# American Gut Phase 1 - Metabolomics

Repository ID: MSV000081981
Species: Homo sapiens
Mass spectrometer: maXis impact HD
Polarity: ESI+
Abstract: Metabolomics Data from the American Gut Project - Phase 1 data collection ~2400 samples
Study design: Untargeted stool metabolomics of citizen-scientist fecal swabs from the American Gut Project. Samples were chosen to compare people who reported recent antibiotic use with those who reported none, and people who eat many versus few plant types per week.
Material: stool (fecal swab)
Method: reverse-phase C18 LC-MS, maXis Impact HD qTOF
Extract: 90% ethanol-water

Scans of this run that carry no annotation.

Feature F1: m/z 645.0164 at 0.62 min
peak_mz = np.array([191.0428,202.9742,344.8713,400.9602,443.0794,473.0509,478.9417,521.6993,566.1948,590.4609,597.9846,623.8411,645.0204])
abundance = np.array([44,34,27,44,27,51,23,31,34,37,59,26,100])

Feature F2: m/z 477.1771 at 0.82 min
peak_mz = np.array([127.9715,128.0004,137.9908,146.0094,159.0150,164.0220,174.0090,182.0227,199.0420,200.0597,204.0476,218.0675,220.0103,225.0446,226.9442,228.0562,237.0831,240.0559,242.1032,258.0641,259.0690,261.0354,274.0294,275.9406,276.0752,277.0748,294.0851,347.1170,411.1404,418.9576,429.1542,430.1077,440.4685,459.1728,460.1706,477.1775])
abundance = np.array([4,6,6,4,4,8,5,5,7,7,5,4,3,3,4,3,3,3,3,17,3,5,4,4,30,7,27,5,4,5,3,3,5,4,7,100])

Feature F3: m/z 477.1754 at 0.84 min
peak_mz = np.array([128.0020,155.9953,164.0188,174.0307,192.0697,202.0048,210.0407,218.0502,218.0711,220.1184,221.1236,222.1232,226.0617,236.0752,240.0327,242.0831,246.0619,253.0727,258.0707,276.0757,294.0826,295.0900,295.7256,311.9794,319.9300,350.1217,357.0522,387.1013,415.9329,424.9151,429.1520,451.9469,459.1583,460.1483,467.0905,477.1770])
abundance = np.array([10,8,3,3,5,4,4,4,4,5,4,3,3,11,4,4,5,5,25,72,12,3,3,3,3,3,3,4,5,3,3,3,10,4,4,100])

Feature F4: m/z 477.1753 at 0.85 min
peak_mz = np.array([80.0438,140.0649,156.0002,164.0214,186.0468,192.0156,200.0553,204.0580,210.0364,220.1156,228.0486,236.0785,246.0598,258.0633,258.1388,259.0888,264.0831,276.0749,279.0803,294.0898,295.0966,297.0171,301.0630,307.0077,329.0297,335.2449,352.9803,357.0980,368.1223,388.1241,411.1457,441.1465,447.0224,459.0059,459.1644,477.1750])
abundance = np.array([4,3,3,3,4,3,14,5,3,5,7,15,5,21,7,4,3,68,3,15,4,4,3,4,3,4,3,3,4,3,3,3,3,6,9,100])

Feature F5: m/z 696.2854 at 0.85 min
peak_mz = np.array([200.0630,220.1144,240.0555,258.0651,276.0745,277.0708,294.0869,295.0977,347.1107,429.1556,459.1701,477.0485,477.1754,478.1767,479.1707])
abundance = np.array([4,4,4,17,32,4,5,5,5,4,10,5,100,14,5])

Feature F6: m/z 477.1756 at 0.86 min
peak_mz = np.array([128.0023,146.0076,164.0227,170.1054,179.0706,202.1102,204.0583,211.0425,218.0682,220.0171,220.1180,222.0507,239.0259,240.0579,242.0982,247.0971,253.0627,254.0642,258.0681,258.1343,276.0761,277.0790,278.0856,294.0847,295.0837,296.0915,299.0895,300.0983,329.0105,347.1096,361.1393,380.1329,384.0247,394.1732,459.1627,477.1757])
abundance = np.array([13,8,5,4,3,4,3,3,7,3,7,3,4,3,5,3,3,5,24,3,79,7,9,12,3,4,3,3,5,17,4,3,5,4,12,100])

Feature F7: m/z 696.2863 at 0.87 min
peak_mz = np.array([218.0658,228.0533,236.0796,237.1922,246.0638,258.0648,276.0771,277.0743,279.0390,294.0878,411.1536,441.1591,459.1669,477.1749,478.1807])
abundance = np.array([4,3,3,4,3,12,19,6,4,7,3,4,12,100,17])

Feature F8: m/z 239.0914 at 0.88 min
peak_mz = np.array([98.0247,116.0356,127.9974,132.0854,142.0839,143.0877,146.0105,155.9948,160.0952,165.0572,168.9141,177.0844,184.0942,185.0971,185.2105,200.0678,201.0157,202.0506,202.1026,214.9155,218.0287,220.1179,221.1230,222.1143,228.0545,230.9504,236.0806,239.0881])
abundance = np.array([4,10,12,5,13,5,21,7,5,5,5,8,13,4,10,12,5,4,26,6,6,100,15,6,6,10,12,38])

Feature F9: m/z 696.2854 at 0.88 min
peak_mz = np.array([228.0539,236.0830,258.0634,276.0753,277.0820,459.1668,474.1252,477.1781,478.1325,478.1783,479.1743,481.1665,539.0994])
abundance = np.array([4,5,10,41,6,11,4,100,5,20,4,4,3])

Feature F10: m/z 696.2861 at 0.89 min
peak_mz = np.array([200.0613,258.0636,259.0726,276.0737,294.0852,459.1627,477.1750,478.1823])
abundance = np.array([3,13,4,32,8,3,100,25])

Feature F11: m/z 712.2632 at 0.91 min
peak_mz = np.array([128.0008,202.0811,202.1079,234.0462,235.9848,244.0257,244.1572,269.9610,274.0381,280.0739,292.0350,344.9962,386.0975,403.0971,420.0636,457.1390,458.1395,469.0251,474.0850,475.1373,476.1407,483.1468,491.1541,492.1364,493.1466,493.8336,494.1480,495.1536,496.1433,497.1441,512.5427,540.5330,551.6302,623.0493,666.1645,709.2206])
abundance = np.array([10,8,13,8,10,9,6,8,17,8,6,7,12,11,6,16,7,7,7,23,11,11,13,24,100,6,38,13,13,7,7,10,8,11,7,10])

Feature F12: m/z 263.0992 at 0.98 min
peak_mz = np.array([134.0189,154.9866,173.0831,202.1005,205.0116,206.8700,217.0540,218.0176,222.0608,231.0706,260.1424,261.0752])
abundance = np.array([29,31,100,44,40,29,34,27,37,29,44,29])
